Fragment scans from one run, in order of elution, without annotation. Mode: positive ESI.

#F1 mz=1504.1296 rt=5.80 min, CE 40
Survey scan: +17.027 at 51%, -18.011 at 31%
strong (>30%): 184.0735 786.6013
medium (5-30%): 125.0001
weak (<5%): 104.1075 718.5745 787.6042

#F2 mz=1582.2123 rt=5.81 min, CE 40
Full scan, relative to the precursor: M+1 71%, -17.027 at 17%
strong (>30%): 184.0735
medium (5-30%): 125.0001 185.0769 786.6014 796.6209 1582.2131
weak (<5%): 184.0340 198.0892 606.5534 769.5952 770.6042 787.6055 788.6071 795.6090 812.6169 813.6198 814.6255

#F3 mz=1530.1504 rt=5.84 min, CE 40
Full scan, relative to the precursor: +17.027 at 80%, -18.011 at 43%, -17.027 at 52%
strong (>30%): 184.0735
medium (5-30%): 125.0001 786.6014 812.6171
weak (<5%): 184.0340 185.0764 718.5746 744.5916

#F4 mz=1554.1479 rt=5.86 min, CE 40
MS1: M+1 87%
strong (>30%): 184.0734
medium (5-30%): 125.0001 185.0768 786.6013 787.6042
weak (<5%): 184.0347

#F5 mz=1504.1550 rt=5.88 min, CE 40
strong (>30%): 184.0734
medium (5-30%): 125.0001 718.5748 786.6012 1504.1698
weak (<5%): 104.1075 760.5854

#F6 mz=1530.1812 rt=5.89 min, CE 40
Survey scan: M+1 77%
strong (>30%): 184.0734
medium (5-30%): 125.0001 744.5906 786.6011 812.6170 1530.1847
weak (<5%): 184.0335 185.0765 718.5747 760.5858 761.5883 770.6055

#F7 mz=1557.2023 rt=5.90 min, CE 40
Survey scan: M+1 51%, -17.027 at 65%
strong (>30%): 184.0735
medium (5-30%): 125.0001 185.0769 812.6177 813.6203 1557.2048
weak (<5%): 184.0435 627.5356 744.5916 745.5944 770.6065 771.6104 786.6014 787.6047 788.6079 789.6103

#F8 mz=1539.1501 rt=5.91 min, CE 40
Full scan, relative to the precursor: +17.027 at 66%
strong (>30%): 184.0735
medium (5-30%): 125.0001 185.0769 627.5351 628.5386 629.5419 630.5449 770.6064 771.6100
weak (<5%): 109.1017 119.0859 341.3049 342.3084 653.5516 654.5543

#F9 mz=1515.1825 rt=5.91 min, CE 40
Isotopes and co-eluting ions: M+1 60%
strong (>30%): 184.0735
medium (5-30%): 125.0001 185.0768 745.5939 770.6064 771.6099 1515.1946
weak (<5%): 603.5356 604.5390 605.5420 606.5452 627.5352 628.5386 629.5421 630.5444 744.5908 746.5978 747.6012

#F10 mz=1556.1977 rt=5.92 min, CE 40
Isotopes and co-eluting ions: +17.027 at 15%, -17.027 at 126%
strong (>30%): 184.0735
medium (5-30%): 125.0001 744.5914 770.6061 786.6019 812.6171 1556.2018
weak (<5%): 185.0768 787.6047 788.6075

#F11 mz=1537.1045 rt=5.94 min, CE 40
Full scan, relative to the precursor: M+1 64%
strong (>30%): 627.5355 628.5387
medium (5-30%): 119.0859 125.0001 184.0736 341.3053 342.3083
weak (<5%): 107.0860 109.1017 117.0704 121.1016 131.0858 133.1014 203.1798 330.2788 768.5563 769.5599 770.6069

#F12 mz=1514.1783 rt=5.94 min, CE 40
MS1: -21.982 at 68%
strong (>30%): 184.0735
medium (5-30%): 125.0001 744.5906 770.6063 1514.1906
weak (<5%): 104.1076 185.0767 603.5349 604.5386 605.5414 627.5352 628.5385 629.5424 720.5909 745.5936 746.6030 794.6077

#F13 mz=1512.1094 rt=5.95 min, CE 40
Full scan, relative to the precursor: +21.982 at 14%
strong (>30%): 184.0736 603.5354 627.5353 744.5905
medium (5-30%): 125.0001
weak (<5%): 104.1076 105.0704 107.0861 109.1016 119.0859 121.1015 135.1170 308.2948 341.3051 628.5351 653.5519 768.5575 794.6059

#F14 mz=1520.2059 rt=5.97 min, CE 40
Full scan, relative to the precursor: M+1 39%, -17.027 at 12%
strong (>30%): 184.0735
medium (5-30%): 125.0001 746.6058 774.6015 1520.2004
weak (<5%): 185.0768 186.0779 198.0894 385.2739 392.2925 603.5353 627.5354 720.5913 744.5906 745.5942 775.6049 776.6073 800.6174

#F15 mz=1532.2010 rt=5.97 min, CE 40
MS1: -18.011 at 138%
strong (>30%): 184.0735
medium (5-30%): 125.0001 185.0768 720.5908 721.5940 813.6200
weak (<5%): 198.0889 746.6071 747.6099 786.6010 787.6039 812.6176

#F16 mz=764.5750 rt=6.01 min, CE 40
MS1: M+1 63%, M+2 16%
strong (>30%): 102.1284
medium (5-30%): 60.0817
weak (<5%): 86.0973 184.0737

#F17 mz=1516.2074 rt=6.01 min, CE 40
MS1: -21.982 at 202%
strong (>30%): 184.0734
medium (5-30%): 125.0001 185.0768 746.6066 747.6099 770.6062 771.6100
weak (<5%): 198.0889

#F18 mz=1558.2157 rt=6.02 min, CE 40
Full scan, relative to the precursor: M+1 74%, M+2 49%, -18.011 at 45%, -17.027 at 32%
strong (>30%): 184.0735
medium (5-30%): 125.0001 185.0769 746.6067 747.6099 812.6173 813.6204
weak (<5%): 184.1122 198.0892

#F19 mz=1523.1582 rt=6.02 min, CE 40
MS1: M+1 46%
strong (>30%): 184.0736
medium (5-30%): 125.0002 185.0769 746.6069 747.6101
weak (<5%): 748.6122 770.6045 771.6105

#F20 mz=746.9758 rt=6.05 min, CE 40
strong (>30%): 184.0736
medium (5-30%): 60.0817 86.0972 125.0002
weak (<5%): 71.0738 98.9849 104.1076 184.0348

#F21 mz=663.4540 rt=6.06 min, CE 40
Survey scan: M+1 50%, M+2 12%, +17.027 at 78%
strong (>30%): 57.0708 327.0784 383.1411 439.2039 495.2664 551.3295 607.3922
medium (5-30%): 91.0548 147.1171 251.0473 663.4537
weak (<5%): 55.0280 55.0312 105.0705 152.0629 153.0709 233.0370 307.1096

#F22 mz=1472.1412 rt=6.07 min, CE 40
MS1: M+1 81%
strong (>30%): 184.0735 746.6066
medium (5-30%): 125.0001
weak (<5%): 104.1075

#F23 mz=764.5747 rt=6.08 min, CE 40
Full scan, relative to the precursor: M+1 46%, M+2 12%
strong (>30%): 102.1284
medium (5-30%): 60.0817
weak (<5%): 184.0737 387.2888

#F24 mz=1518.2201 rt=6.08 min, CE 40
strong (>30%): 184.0735
medium (5-30%): 125.0001 746.6064 772.6221 1518.2223
weak (<5%): 185.0767 198.0891 747.6096

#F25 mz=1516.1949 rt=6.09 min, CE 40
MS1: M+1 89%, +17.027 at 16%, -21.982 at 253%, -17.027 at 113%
strong (>30%): 184.0735
medium (5-30%): 125.0001 746.6069 770.6066 772.6224 1516.2083
weak (<5%): 744.5908

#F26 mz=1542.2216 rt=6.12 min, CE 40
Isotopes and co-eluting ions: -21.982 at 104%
strong (>30%): 184.0736
medium (5-30%): 125.0002 746.6069 770.6065 772.6224 796.6224 1542.2216
weak (<5%): 184.0334 185.0768 198.0894

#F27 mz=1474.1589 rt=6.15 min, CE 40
strong (>30%): 184.0735 772.6222
medium (5-30%): 125.0001
weak (<5%): 104.1075 185.0765 629.5513 630.5546 631.5571 746.6080 773.6251

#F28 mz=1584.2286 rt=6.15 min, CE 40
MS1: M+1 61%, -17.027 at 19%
strong (>30%): 184.0736
medium (5-30%): 125.0002 772.6223 812.6173 1584.2334
weak (<5%): 185.0766 198.0894 746.6064 813.6184 838.6355

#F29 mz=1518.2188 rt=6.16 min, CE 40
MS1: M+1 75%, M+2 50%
strong (>30%): 184.0735
medium (5-30%): 125.0001 746.6066 772.6222 1518.2216
weak (<5%): 184.0336 185.0768 198.0892 747.6097 773.6224

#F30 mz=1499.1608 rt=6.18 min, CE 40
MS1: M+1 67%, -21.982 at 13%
strong (>30%): 184.0735
medium (5-30%): 125.0001 185.0769 746.6068 747.6099
weak (<5%): 104.1075 184.1137 339.2886 629.5519 630.5557 796.6227 797.6264

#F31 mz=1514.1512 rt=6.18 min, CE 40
strong (>30%): 184.0735
medium (5-30%): 125.0001 762.6015 812.6170
weak (<5%): 104.1074

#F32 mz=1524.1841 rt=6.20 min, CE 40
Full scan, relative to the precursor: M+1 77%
strong (>30%): 184.0735
medium (5-30%): 125.0001 762.6018 772.6220 1524.1982
weak (<5%): 185.0769 361.2737 629.5513 630.5538 631.5581

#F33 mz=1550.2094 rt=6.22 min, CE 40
strong (>30%): 184.0735
medium (5-30%): 125.0001 185.0768 762.6017 763.6047 788.6170 789.6204
weak (<5%): 198.0894 798.6367 799.6418

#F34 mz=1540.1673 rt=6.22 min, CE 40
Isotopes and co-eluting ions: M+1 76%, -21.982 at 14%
strong (>30%): 184.0735 788.6171
medium (5-30%): 125.0001
weak (<5%): 184.0342 629.5513 762.6010 789.6196 812.6177 838.6321

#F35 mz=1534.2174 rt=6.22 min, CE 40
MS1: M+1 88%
strong (>30%): 184.0735
medium (5-30%): 125.0001 762.6016 772.6220 1534.2175
weak (<5%): 184.0346 185.0767 198.0891 641.5525 746.6066 763.6044 788.6176 789.6218

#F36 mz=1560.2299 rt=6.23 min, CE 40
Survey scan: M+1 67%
strong (>30%): 184.0736
medium (5-30%): 125.0002 772.6227 788.6175 1560.2330
weak (<5%): 184.0332 185.0769 198.0894 762.6022 789.6207 790.6245 798.6370

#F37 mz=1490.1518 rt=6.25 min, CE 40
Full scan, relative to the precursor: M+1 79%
strong (>30%): 184.0736
medium (5-30%): 125.0001 762.6019 788.6173
weak (<5%): 104.1076

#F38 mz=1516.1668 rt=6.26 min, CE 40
strong (>30%): 184.0736 788.6174
medium (5-30%): 125.0002
weak (<5%): 184.1129 185.0765 762.6025 763.6042 789.6190

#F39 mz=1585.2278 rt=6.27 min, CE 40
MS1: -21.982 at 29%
strong (>30%): 184.0737
medium (5-30%): 125.0002 185.0770 788.6180 789.6212 796.6228 797.6266 1585.2382
weak (<5%): 198.0892

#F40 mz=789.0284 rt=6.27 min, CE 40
strong (>30%): 86.0972 184.0737
medium (5-30%): 60.0817 125.0002
weak (<5%): 71.0739 98.9849 104.1077 184.1128 185.0771

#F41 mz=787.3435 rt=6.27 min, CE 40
strong (>30%): 86.0972 184.0737
medium (5-30%): 60.0817 125.0003 185.0772 186.0778
weak (<5%): 71.0738 87.1003 98.9852 104.1076 126.0036

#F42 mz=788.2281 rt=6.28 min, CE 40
strong (>30%): 184.0737
medium (5-30%): 60.0817 86.0972 125.0002
weak (<5%): 71.0739 98.9850 104.1076

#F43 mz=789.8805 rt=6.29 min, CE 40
strong (>30%): 184.0737
medium (5-30%): 60.0817 86.0972 125.0002 185.0770
weak (<5%): 71.0738 87.1004 98.9849 104.1077 126.0039 184.1135

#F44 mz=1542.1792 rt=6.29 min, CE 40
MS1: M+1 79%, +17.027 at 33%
strong (>30%): 184.0736
medium (5-30%): 125.0001 788.6172 789.6210
weak (<5%): 185.0769 790.6239 814.6327

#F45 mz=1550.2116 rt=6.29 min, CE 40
strong (>30%): 184.0735
medium (5-30%): 125.0001 762.6028 788.6170 1550.2174
weak (<5%): 185.0769 198.0888 760.6186 761.6234 789.6198 790.6231

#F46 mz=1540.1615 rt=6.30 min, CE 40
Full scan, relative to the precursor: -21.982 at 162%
strong (>30%): 184.0737 788.6178
medium (5-30%): 125.0002
weak (<5%): 185.0770 789.6207

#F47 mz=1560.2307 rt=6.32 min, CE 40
strong (>30%): 184.0735
medium (5-30%): 125.0001 185.0768 772.6219 788.6171 789.6203 790.6233 1560.2311
weak (<5%): 186.0777

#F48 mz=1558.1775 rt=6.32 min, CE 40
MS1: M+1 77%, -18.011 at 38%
strong (>30%): 184.0735 788.6169
medium (5-30%): 125.0001
weak (<5%): 770.6064 789.6205

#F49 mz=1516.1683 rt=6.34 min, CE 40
strong (>30%): 184.0735
medium (5-30%): 125.0001 185.0769 788.6171 789.6202
weak (<5%): 184.1122

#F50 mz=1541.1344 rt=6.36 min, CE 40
strong (>30%): 629.5510 630.5541
medium (5-30%): 184.0736 341.3053 342.3083
weak (<5%): 107.0861 109.1017 119.0860 121.1016 123.1172 125.0002 131.0856 135.1169 332.2947 770.5720 771.5762 788.6168 789.6183

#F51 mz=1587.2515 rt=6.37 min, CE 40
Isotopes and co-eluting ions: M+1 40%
strong (>30%): 184.0735
medium (5-30%): 125.0001 185.0769 798.6378 799.6412 1587.2510
weak (<5%): 184.0337 186.0780 198.0894 629.5517 772.6248 788.6176 789.6206 814.6343 815.6360 816.6392 817.6405

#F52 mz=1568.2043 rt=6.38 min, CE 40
strong (>30%): 184.0735
medium (5-30%): 125.0001 185.0768 798.6379 799.6414
weak (<5%): 184.0339 629.5513 630.5565 656.5749 657.5708 814.6327 815.6364

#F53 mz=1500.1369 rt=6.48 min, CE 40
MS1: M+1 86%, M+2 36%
strong (>30%): 391.3209 605.5509
medium (5-30%): 109.1017 363.2895 364.2610 392.2907 613.5559
weak (<5%): 105.0704 107.0861 121.1016 123.1172 135.1170 184.0738 266.2845 308.2954 606.5543 746.5734 754.5755

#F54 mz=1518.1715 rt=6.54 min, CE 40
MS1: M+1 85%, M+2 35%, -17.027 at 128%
strong (>30%): 184.0736 772.6223
medium (5-30%): 125.0002 605.5511 631.5668
weak (<5%): 107.0865 109.1017 121.1015 135.1169 184.1134 308.2954 746.6019

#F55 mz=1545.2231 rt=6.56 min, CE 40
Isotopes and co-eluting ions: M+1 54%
strong (>30%): 184.0735
medium (5-30%): 125.0001 185.0769 772.6225 773.6257 799.6443 1545.2404
weak (<5%): 631.5665 632.5692 798.6376

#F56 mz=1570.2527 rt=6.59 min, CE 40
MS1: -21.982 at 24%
strong (>30%): 184.0735
medium (5-30%): 125.0001 772.6225 798.6379 1570.2534
weak (<5%): 184.0346 198.0890 748.6218

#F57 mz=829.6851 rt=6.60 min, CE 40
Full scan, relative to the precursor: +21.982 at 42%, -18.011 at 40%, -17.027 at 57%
strong (>30%): 184.0737
medium (5-30%): 60.0817 86.0972 125.0002
weak (<5%): 71.0739 98.9849 104.1076 184.1123 185.0770

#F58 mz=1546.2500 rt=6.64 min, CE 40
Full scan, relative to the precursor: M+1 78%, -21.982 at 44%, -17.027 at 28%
strong (>30%): 184.0736
medium (5-30%): 125.0002 772.6224 774.6365 1546.2509
weak (<5%): 184.0342 185.0769 198.0893 748.6227 773.6259 798.6383

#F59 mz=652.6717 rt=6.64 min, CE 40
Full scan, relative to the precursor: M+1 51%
strong (>30%): 88.1129
weak (<5%): 282.2794 310.3103 565.5677

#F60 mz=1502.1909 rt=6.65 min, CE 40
strong (>30%): 184.0736
medium (5-30%): 125.0002 185.0770 748.6229 749.6257
weak (<5%): 104.1076

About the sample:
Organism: Homo sapiens; Rickettsia parkeri
Instrument: Thermo Q Exactive HF hybrid Orbitrap
Study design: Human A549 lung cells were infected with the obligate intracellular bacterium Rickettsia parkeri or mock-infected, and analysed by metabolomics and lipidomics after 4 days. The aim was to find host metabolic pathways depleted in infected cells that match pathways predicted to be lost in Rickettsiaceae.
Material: A549 cells
Time: 4 days
Strain: A549
Treatment: Rickettsia parkeri infection
Project: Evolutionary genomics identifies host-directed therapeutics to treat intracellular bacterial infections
